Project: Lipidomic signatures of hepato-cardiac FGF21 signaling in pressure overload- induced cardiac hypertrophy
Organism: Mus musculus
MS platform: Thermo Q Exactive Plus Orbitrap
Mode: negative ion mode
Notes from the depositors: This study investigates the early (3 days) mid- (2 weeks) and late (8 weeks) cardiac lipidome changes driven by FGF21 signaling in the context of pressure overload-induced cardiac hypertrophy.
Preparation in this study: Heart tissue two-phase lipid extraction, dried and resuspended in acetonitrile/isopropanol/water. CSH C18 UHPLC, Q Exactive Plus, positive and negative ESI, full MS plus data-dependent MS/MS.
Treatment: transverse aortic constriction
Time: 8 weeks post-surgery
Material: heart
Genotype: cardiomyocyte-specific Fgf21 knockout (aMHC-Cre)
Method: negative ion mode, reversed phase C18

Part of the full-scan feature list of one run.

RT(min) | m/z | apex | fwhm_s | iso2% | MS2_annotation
11.91 | 200.858 | 2.1e6 | 117 | - |
11.91 | 199.850 | 7.5e5 | 29 | - |
11.91 | 187.888 | 4.5e5 | 163 | - |
12.04 | 843.661 | 5.6e5 | 15 | - | SM 41:2;O2, C46H91N2O6P [M+HCOO]-
12.09 | 817.645 | 4.5e6 | 14 | 13 |
12.09 | 159.893 | 6.3e5 | 133 | - |
12.19 | 770.571 | 7.7e5 | 13 | - | PE 38:2, C43H82NO8P [M-H]-
12.30 | 188.887 | 4.9e5 | 211 | - |
12.31 | 156.894 | 5.9e5 | 65 | - |
12.35 | 199.850 | 6.5e5 | 4 | - |
12.36 | 244.897 | 2.2e6 | 75 | - |
12.36 | 198.903 | 8.6e5 | 30 | - |
12.36 | 217.878 | 4.4e5 | 72 | - |
12.37 | 243.899 | 3.2e6 | 79 | 38 |
12.38 | 162.892 | 9.4e5 | 216 | - |
12.38 | 161.884 | 4.4e5 | 138 | - |
12.41 | 201.858 | 5.0e5 | 117 | - |
12.42 | 190.887 | 6.9e5 | 106 | - |
12.43 | 244.823 | 7.7e5 | 116 | - |
12.47 | 160.891 | 6.3e5 | 215 | - |
12.52 | 246.824 | 1.1e6 | 118 | - |
12.55 | 828.592 | 1.2e6 | 13 | 15 |
12.57 | 204.940 | 5.4e5 | 80 | - |
12.59 | 778.577 | 1.2e6 | 14 | 14 |
12.62 | 802.577 | 1.6e7 | 14 | - | C47H82NO7P [M-H]-
12.62 | 805.586 | 4.6e5 | 14 | - |
12.66 | 804.583 | 2.4e6 | 14 | - |
12.66 | 843.660 | 1.4e6 | 18 | 14 | SM 41:2;O2, C46H91N2O6P [M+HCOO]-
12.66 | 859.588 | 5.3e5 | 17 | - |
12.71 | 240.825 | 6.4e5 | 119 | - |
12.72 | 199.850 | 6.5e5 | 22 | - |
12.88 | 190.887 | 6.3e5 | 26 | - |
12.90 | 159.893 | 5.8e5 | 36 | - |
12.91 | 199.850 | 6.6e5 | 15 | - |
12.91 | 245.824 | 4.5e5 | 116 | - |
13.01 | 198.903 | 1.4e6 | 17 | - |
13.02 | 244.897 | 3.9e6 | 17 | - |
13.02 | 217.878 | 5.6e5 | 24 | - |
13.04 | 243.899 | 8.5e6 | 13 | - |
13.04 | 245.895 | 3.3e6 | 12 | - |
13.04 | 702.545 | 1.5e6 | 6 | 10 |
13.04 | 247.892 | 4.6e5 | 11 | - |
13.08 | 780.592 | 9.2e5 | 6 | 12 |
13.11 | 728.561 | 4.2e6 | 5 | 10 |
13.11 | 650.574 | 1.0e6 | 4 | - |
13.16 | 158.081 | 6.0e5 | 22 | - |
13.19 | 857.676 | 4.1e7 | 6 | 15 | SM 42:2;O2, C47H93N2O6P [M+HCOO]-
13.19 | 778.576 | 1.2e7 | 6 | 11 | C45H82NO7P [M-H]-
13.19 | 804.592 | 4.8e6 | 6 | 17 |
13.19 | 729.616 | 1.1e6 | 10 | 14 |
13.19 | 874.666 | 1.1e6 | 6 | - |
13.19 | 725.642 | 8.3e5 | 7 | - |
13.19 | 797.657 | 6.1e5 | 4 | - |
13.19 | 581.527 | 4.6e5 | 22 | - |
13.20 | 831.661 | 7.9e7 | 6 | 15 |
13.20 | 762.601 | 2.0e6 | 7 | 11 |
13.20 | 745.611 | 1.8e6 | 7 | 22 |
13.20 | 848.650 | 1.8e6 | 7 | 13 |
13.20 | 859.588 | 1.6e6 | 8 | 16 |
13.20 | 771.641 | 1.0e6 | 6 | - |
13.20 | 771.628 | 7.6e5 | 6 | - |
13.20 | 843.593 | 7.5e5 | 18 | 22 |
13.20 | 821.632 | 7.1e5 | 6 | 34 |
13.20 | 1044.857 | 6.0e5 | 6 | 21 |
13.20 | 742.632 | 5.9e5 | 7 | - |
13.20 | 945.638 | 5.7e5 | 7 | 30 |
13.20 | 1027.867 | 5.4e5 | 8 | 27 |
13.20 | 980.590 | 4.4e5 | 5 | - |
13.23 | 609.558 | 5.3e5 | 19 | - |
13.24 | 834.624 | 1.6e6 | 6 | 16 |
13.25 | 730.577 | 6.2e5 | 5 | - |
13.26 | 860.639 | 4.6e6 | 6 | 13 | PC 38:1, C46H90NO8P [M+HCOO]-
13.29 | 754.577 | 8.4e6 | 4 | 12 |
13.29 | 780.592 | 3.4e6 | 5 | 12 |
13.32 | 806.608 | 7.3e5 | 4 | 13 |
13.33 | 846.603 | 4.4e5 | 6 | - |
13.35 | 326.188 | 4.4e5 | 65 | - |
13.37 | 638.574 | 1.2e7 | 5 | 8 |
13.37 | 655.564 | 3.2e6 | 5 | - |
13.37 | 752.551 | 6.3e5 | 5 | - |
13.40 | 756.592 | 1.1e6 | 5 | - |
13.40 | 746.572 | 8.6e5 | 5 | - |
13.40 | 200.858 | 8.0e5 | 17 | - |
13.40 | 246.824 | 4.3e5 | 16 | - |
13.42 | 772.587 | 4.2e6 | 5 | 12 | PE 38:1, C43H84NO8P [M-H]-
13.42 | 854.674 | 1.1e6 | 5 | - |
13.42 | 804.589 | 5.3e5 | 6 | - |
13.45 | 690.605 | 3.4e6 | 4 | 11 |
13.45 | 828.658 | 2.9e6 | 4 | - |
13.45 | 707.595 | 1.2e6 | 4 | - |
13.45 | 845.648 | 1.1e6 | 5 | - |
13.45 | 860.696 | 6.2e5 | 5 | - |
13.49 | 664.590 | 9.7e6 | 4 | 10 |
13.49 | 243.899 | 5.9e6 | 12 | - |
13.49 | 681.579 | 2.9e6 | 4 | 9 |
13.49 | 245.895 | 2.2e6 | 12 | - |
13.49 | 833.677 | 1.4e6 | 5 | 12 |
13.49 | 244.897 | 1.2e6 | 11 | - |
13.49 | 778.566 | 5.7e5 | 4 | - |
13.49 | 198.903 | 5.0e5 | 10 | - |
13.49 | 886.655 | 4.5e5 | 6 | 21 | PC 40:2, C48H92NO8P [M+HCOO]-
13.49 | 654.561 | 4.5e5 | 4 | - |
13.50 | 822.603 | 4.8e5 | 5 | - |
13.51 | 871.692 | 8.0e5 | 5 | - | SM 43:2;O2, C48H95N2O6P [M+HCOO]-
13.55 | 845.676 | 2.6e7 | 5 | 14 |
13.55 | 862.666 | 1.4e6 | 6 | 16 |
13.55 | 835.648 | 4.5e5 | 5 | 29 |
13.56 | 959.654 | 4.6e5 | 5 | 22 |
13.59 | 856.623 | 9.7e5 | 4 | 17 |
13.62 | 830.608 | 1.2e6 | 5 | - |
13.62 | 806.608 | 8.2e5 | 5 | - |
13.67 | 243.899 | 8.2e6 | 14 | - |
13.67 | 245.895 | 3.1e6 | 14 | - |
13.67 | 200.858 | 7.7e5 | 16 | - |
13.67 | 246.824 | 5.0e5 | 15 | - |
13.71 | 652.590 | 2.1e6 | 4 | - |
13.71 | 669.580 | 7.3e5 | 4 | - |
13.72 | 244.897 | 2.0e6 | 12 | - |
13.72 | 730.577 | 8.6e5 | 6 | 12 |
13.72 | 198.903 | 7.8e5 | 12 | - |
13.72 | 684.616 | 4.7e5 | 6 | - |
13.73 | 842.674 | 1.1e6 | 4 | 17 |
13.75 | 756.592 | 7.1e5 | 8 | 13 |
13.79 | 678.605 | 4.3e6 | 3 | 11 |
13.79 | 695.595 | 1.3e6 | 4 | - |
13.85 | 859.692 | 2.7e7 | 5 | 15 |
13.85 | 762.601 | 5.5e5 | 6 | - |
13.86 | 876.682 | 1.7e6 | 6 | 11 |
13.86 | 849.664 | 5.2e5 | 6 | 25 |
13.86 | 973.670 | 5.0e5 | 6 | 24 |
13.97 | 692.621 | 8.3e6 | 4 | 9 |
13.97 | 709.611 | 2.6e6 | 4 | - |
13.97 | 806.598 | 7.5e5 | 4 | - |
13.97 | 682.592 | 4.9e5 | 4 | - |
13.99 | 204.940 | 7.0e5 | 45 | - |
14.00 | 666.605 | 1.4e7 | 3 | 11 |
14.00 | 683.595 | 3.8e6 | 5 | 10 |
14.00 | 780.582 | 8.2e5 | 5 | - |
14.00 | 656.576 | 7.2e5 | 5 | 34 |
14.02 | 856.689 | 2.0e6 | 3 | 15 |
14.02 | 873.679 | 6.1e5 | 4 | - |
14.06 | 1052.771 | 5.6e5 | 5 | 26 | C63H107NO9P-
14.09 | 692.621 | 4.7e6 | 4 | 11 |
14.09 | 709.611 | 1.7e6 | 4 | 12 |
14.09 | 806.598 | 4.3e5 | 4 | - |
14.13 | 325.185 | 2.2e6 | 74 | - |
14.15 | 873.708 | 8.9e5 | 6 | 16 |
14.23 | 246.824 | 5.5e5 | 55 | - |
14.28 | 697.611 | 2.0e6 | 3 | 11 |
14.29 | 680.621 | 7.0e6 | 4 | 10 |
14.30 | 1009.749 | 7.9e5 | 5 | 23 | C58H106O11P-
14.32 | 243.899 | 1.3e7 | 40 | - |
14.32 | 245.895 | 5.2e6 | 32 | - |
14.32 | 244.897 | 4.0e6 | 17 | 5 |
14.32 | 325.185 | 2.5e6 | 29 | - |
14.32 | 198.903 | 1.5e6 | 24 | - |
14.32 | 1028.770 | 1.4e6 | 5 | 21 |
14.32 | 217.878 | 1.3e6 | 6 | - |
14.32 | 200.858 | 1.0e6 | 48 | - |
14.32 | 171.884 | 8.5e5 | 6 | - |
14.32 | 247.892 | 6.6e5 | 31 | - |
14.32 | 216.880 | 6.1e5 | 6 | - |
14.32 | 190.858 | 6.1e5 | 5 | - |
14.32 | 219.875 | 4.3e5 | 6 | - |
14.48 | 156.894 | 6.0e5 | 90 | - |
14.53 | 204.940 | 7.4e5 | 39 | - |
14.53 | 201.940 | 5.3e5 | 84 | - |
14.53 | 198.941 | 4.6e5 | 84 | - |
14.54 | 694.636 | 8.2e6 | 4 | 12 |
14.54 | 711.626 | 2.5e6 | 4 | 11 |
14.54 | 808.614 | 5.4e5 | 4 | - |
14.54 | 684.607 | 4.8e5 | 4 | 27 |
14.56 | 202.939 | 5.5e5 | 86 | - |
14.72 | 243.899 | 1.2e7 | 5 | - |
14.72 | 245.895 | 4.6e6 | 5 | - |
14.72 | 244.897 | 2.7e6 | 5 | 6 |
14.72 | 180.858 | 1.8e6 | 10 | - |
14.72 | 178.858 | 1.3e6 | 11 | - |
14.72 | 177.859 | 1.3e6 | 11 | - |
14.72 | 174.860 | 1.2e6 | 10 | - |
14.72 | 217.878 | 9.8e5 | 5 | - |
14.72 | 198.903 | 9.5e5 | 5 | - |
14.72 | 179.859 | 8.0e5 | 10 | - |
14.72 | 182.861 | 7.1e5 | 11 | - |
14.72 | 210.848 | 7.1e5 | 8 | - |
14.72 | 207.878 | 6.7e5 | 6 | - |
14.72 | 171.884 | 6.4e5 | 4 | - |
14.72 | 216.880 | 6.3e5 | 5 | - |
14.72 | 176.858 | 5.9e5 | 7 | - |
14.72 | 182.856 | 5.8e5 | 11 | - |
14.72 | 190.858 | 5.8e5 | 5 | - |
14.72 | 247.892 | 5.3e5 | 5 | - |
14.75 | 212.849 | 1.1e6 | 10 | - |
14.75 | 209.849 | 6.4e5 | 11 | - |
14.75 | 206.850 | 5.7e5 | 11 | - |
14.75 | 211.849 | 4.7e5 | 8 | - |
14.75 | 214.851 | 4.4e5 | 10 | - |
14.79 | 1445.951 | 6.0e5 | 5 | 41 |
14.81 | 708.652 | 4.3e5 | 4 | - |
14.83 | 1495.966 | 4.5e6 | 6 | 36 |
14.93 | 325.185 | 2.3e6 | 23 | - |
14.94 | 243.899 | 9.7e5 | 6 | - |
14.96 | 1471.966 | 5.7e5 | 5 | 44 |
14.98 | 1421.951 | 4.9e5 | 5 | 38 |
15.02 | 1447.966 | 1.4e7 | 5 | 41 |
15.02 | 723.480 | 6.1e5 | 4 | - |
15.10 | 1473.981 | 1.2e6 | 5 | 41 |
15.10 | 1497.981 | 7.6e5 | 6 | - |
15.17 | 325.185 | 2.5e6 | 11 | - |
15.23 | 243.899 | 2.4e6 | 6 | - |
15.23 | 245.895 | 9.0e5 | 6 | - |
15.23 | 244.897 | 4.8e5 | 5 | - |
15.26 | 325.185 | 2.5e6 | 10 | - |
15.30 | 1449.982 | 3.8e6 | 6 | 40 |
15.34 | 1475.997 | 6.6e5 | 8 | 51 |
15.49 | 325.185 | 2.5e6 | 15 | - |
15.56 | 1451.997 | 6.1e5 | 8 | 42 |
15.65 | 325.185 | 2.5e6 | 12 | - |
15.66 | 212.849 | 9.5e5 | 16 | - |
15.66 | 200.858 | 6.6e5 | 38 | - |
15.66 | 209.849 | 6.2e5 | 14 | - |
15.66 | 210.848 | 6.0e5 | 16 | - |
15.66 | 206.850 | 5.0e5 | 17 | - |
15.69 | 190.858 | 6.7e5 | 8 | - |
15.69 | 192.855 | 4.6e5 | 7 | - |
16.00 | 180.858 | 1.8e6 | 8 | - |
16.00 | 178.858 | 1.3e6 | 8 | - |
16.00 | 177.859 | 1.2e6 | 9 | - |
16.00 | 174.860 | 1.1e6 | 8 | - |
16.00 | 179.859 | 7.3e5 | 8 | - |
16.00 | 182.861 | 7.1e5 | 8 | - |
16.00 | 176.858 | 6.4e5 | 8 | - |
16.00 | 246.824 | 4.6e5 | 49 | - |
16.01 | 243.899 | 1.6e7 | 6 | - |
16.01 | 245.895 | 6.2e6 | 6 | - |
16.01 | 244.897 | 4.3e6 | 6 | 6 |
16.01 | 198.903 | 1.8e6 | 5 | - |
16.01 | 217.878 | 1.7e6 | 6 | - |
16.01 | 171.884 | 1.3e6 | 5 | - |
16.01 | 172.097 | 1.2e6 | 40 | - |
16.01 | 158.081 | 1.2e6 | 234 | - |
16.01 | 197.807 | 1.1e6 | 10 | - |
16.01 | 190.858 | 1.1e6 | 5 | - |
16.01 | 216.880 | 1.0e6 | 6 | - |
16.01 | 192.855 | 8.3e5 | 5 | - |
16.01 | 247.892 | 7.7e5 | 6 | - |
16.01 | 207.878 | 7.5e5 | 6 | - |
16.01 | 197.851 | 6.6e5 | 5 | - |
16.01 | 170.832 | 6.1e5 | 6 | - |
16.01 | 219.875 | 5.6e5 | 6 | - |
16.01 | 182.856 | 5.4e5 | 7 | - |
16.01 | 205.877 | 5.4e5 | 6 | - |
16.01 | 204.878 | 5.0e5 | 6 | - |
16.01 | 165.836 | 5.0e5 | 5 | - |
16.01 | 163.839 | 4.9e5 | 5 | - |
16.01 | 195.854 | 4.8e5 | 6 | - |
16.01 | 201.879 | 4.4e5 | 6 | - |
16.16 | 325.185 | 2.9e6 | 24 | - |
16.25 | 297.153 | 1.1e6 | 188 | - | C16H25O3S-
16.35 | 195.810 | 9.6e5 | 15 | - |
16.35 | 190.858 | 6.6e5 | 7 | - |
16.35 | 171.884 | 6.6e5 | 7 | - |
16.35 | 199.804 | 5.7e5 | 16 | - |
16.35 | 192.855 | 4.7e5 | 6 | - |
16.46 | 745.611 | 5.0e5 | 8 | 11 |
16.47 | 325.185 | 3.3e6 | 19 | - |
16.48 | 160.891 | 5.6e5 | 190 | - |
16.59 | 325.185 | 3.2e6 | 7 | - |
16.69 | 325.185 | 3.2e6 | 5 | - |
16.71 | 297.153 | 1.3e6 | 33 | - | C16H25O3S-
16.76 | 325.185 | 3.2e6 | 11 | - |
17.47 | 177.859 | 6.4e5 | 103 | - |
18.14 | 265.148 | 5.5e5 | 126 | - |
18.80 | 297.153 | 2.2e6 | 127 | - | C16H25O3S-
18.82 | 325.185 | 6.0e6 | 125 | - | C18H29O3S-
18.82 | 339.200 | 3.3e6 | 123 | - |
18.82 | 311.164 | 6.5e5 | 82 | - |
18.83 | 311.169 | 4.6e6 | 138 | 4 | C17H27O3S-
18.83 | 762.601 | 7.9e5 | 97 | - |
18.83 | 265.148 | 7.3e5 | 34 | - |
18.99 | 231.931 | 6.4e5 | 5 | - |
19.10 | 204.940 | 1.2e6 | 16 | - |
19.12 | 198.941 | 7.8e5 | 14 | 58 |
19.12 | 202.939 | 7.8e5 | 16 | - |
19.12 | 206.942 | 4.7e5 | 18 | - |
19.12 | 203.940 | 4.6e5 | 17 | - |
19.13 | 201.940 | 7.5e5 | 15 | - |
19.15 | 159.884 | 4.9e5 | 7 | - |
19.19 | 158.885 | 4.5e5 | 3 | - |
19.19 | 155.886 | 4.3e5 | 40 | - |
19.36 | 186.887 | 4.4e5 | 27 | - |
19.40 | 189.888 | 4.4e5 | 25 | - |
19.81 | 199.850 | 7.1e5 | 41 | - |
